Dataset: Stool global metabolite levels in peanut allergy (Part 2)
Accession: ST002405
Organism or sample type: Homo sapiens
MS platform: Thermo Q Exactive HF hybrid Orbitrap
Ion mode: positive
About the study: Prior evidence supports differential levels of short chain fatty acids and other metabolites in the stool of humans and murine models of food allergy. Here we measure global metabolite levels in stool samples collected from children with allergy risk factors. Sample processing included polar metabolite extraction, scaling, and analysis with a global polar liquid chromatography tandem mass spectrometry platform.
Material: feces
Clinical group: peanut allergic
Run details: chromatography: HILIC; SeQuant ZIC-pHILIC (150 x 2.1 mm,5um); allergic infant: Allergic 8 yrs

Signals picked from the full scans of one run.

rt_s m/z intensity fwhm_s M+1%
575 272.1229 2.8e5 14 -
575 281.1510 2.2e5 24 -
575 224.1288 1.8e5 12 -
575 379.1857 1.7e5 11 -
575 107.0493 1.4e5 10 -
576 119.0495 7.5e5 16 -
576 143.0819 7.4e5 19 -
576 170.0817 5.0e5 11 -
576 243.1351 4.6e5 30 -
576 232.1555 3.1e5 8 -
576 255.1352 3.1e5 17 -
576 255.1325 3.1e5 21 -
576 259.0938 2.7e5 15 -
576 345.1643 2.5e5 10 -
576 95.0496 2.2e5 10 -
576 196.0971 2.2e5 15 -
576 134.0813 2.1e5 7 -
576 287.1227 1.8e5 29 -
576 194.0449 1.7e5 8 -
576 203.1390 1.6e5 10 -
576 174.0856 1.3e5 13 -
578 225.0864 6.7e5 14 -
578 171.1132 6.2e5 26 -
578 182.1263 6.2e5 6 -
578 246.1326 5.9e5 21 -
578 224.0928 4.6e5 8 -
578 147.0445 4.0e5 16 -
578 156.0659 3.1e5 14 -
578 366.1743 2.8e5 12 -
578 227.1038 2.6e5 8 -
578 331.1849 2.5e5 18 -
578 225.0991 2.4e5 19 -
578 213.0981 1.9e5 24 -
578 259.1300 1.9e5 25 -
578 195.1132 1.8e5 12 -
578 278.1222 1.7e5 22 -
578 281.1480 1.6e5 15 -
578 315.1530 1.4e5 27 -
578 181.4987 1.3e5 11 -
578 202.2279 1.1e5 22 -
580 305.1358 5.1e5 16 22
580 258.0966 3.9e5 20 -
580 271.1298 2.4e5 31 -
580 190.1440 1.8e5 16 -
580 287.1249 1.7e5 16 -
580 202.0821 1.6e5 20 -
580 329.1694 1.5e5 25 -
580 183.5919 1.3e5 8 -
580 198.1965 1.2e5 14 -
580 214.0904 1.2e5 19 -
580 190.1190 1.2e5 8 -
581 230.1125 7.3e5 32 -
581 155.0456 5.7e5 13 -
581 204.1239 5.4e5 8 -
581 211.1154 5.0e5 12 -
581 214.0717 4.7e5 11 -
581 305.1328 4.7e5 18 23
581 192.1228 4.4e5 18 -
581 202.1442 4.0e5 14 -
581 198.0877 4.0e5 12 -
581 243.1329 3.9e5 24 18
581 256.0826 3.9e5 10 -
581 206.1030 3.8e5 12 -
581 166.0865 3.8e5 45 -
581 215.1036 3.4e5 13 -
581 253.1170 2.8e5 15 -
581 181.1232 2.7e5 5 -
581 272.1252 2.4e5 16 -
581 271.1278 2.2e5 30 -
581 304.1517 1.9e5 17 -
581 320.1325 1.9e5 17 -
581 270.1176 1.7e5 26 -
581 227.1019 1.7e5 22 -
581 221.1124 1.6e5 27 -
581 278.1247 1.6e5 20 -
581 187.1082 1.5e5 29 -
581 208.1188 1.2e5 19 -
581 315.1564 1.2e5 21 -
581 280.1383 1.2e5 21 -
581 166.1076 1.1e5 18 -
581 219.1231 1.1e5 8 -
581 176.5847 1.1e5 6 -
583 256.1189 6.5e5 14 -
583 114.0919 6.3e5 28 -
583 146.0816 4.2e5 17 -
583 192.1235 3.7e5 12 -
583 141.0663 3.5e5 25 -
583 135.1020 3.4e5 22 -
583 342.1530 1.6e5 12 -
583 228.0875 1.5e5 22 -
583 221.1142 1.5e5 19 -
583 88.0763 1.4e5 17 -
583 288.1202 1.3e5 11 -
583 241.0816 1.2e5 10 -
583 229.0828 1.2e5 16 -
583 222.0759 1.1e5 15 -
584 274.1382 3.3e5 52 -
584 226.0812 3.1e5 16 -
584 253.1196 2.3e5 18 -
584 201.0864 1.6e5 21 -
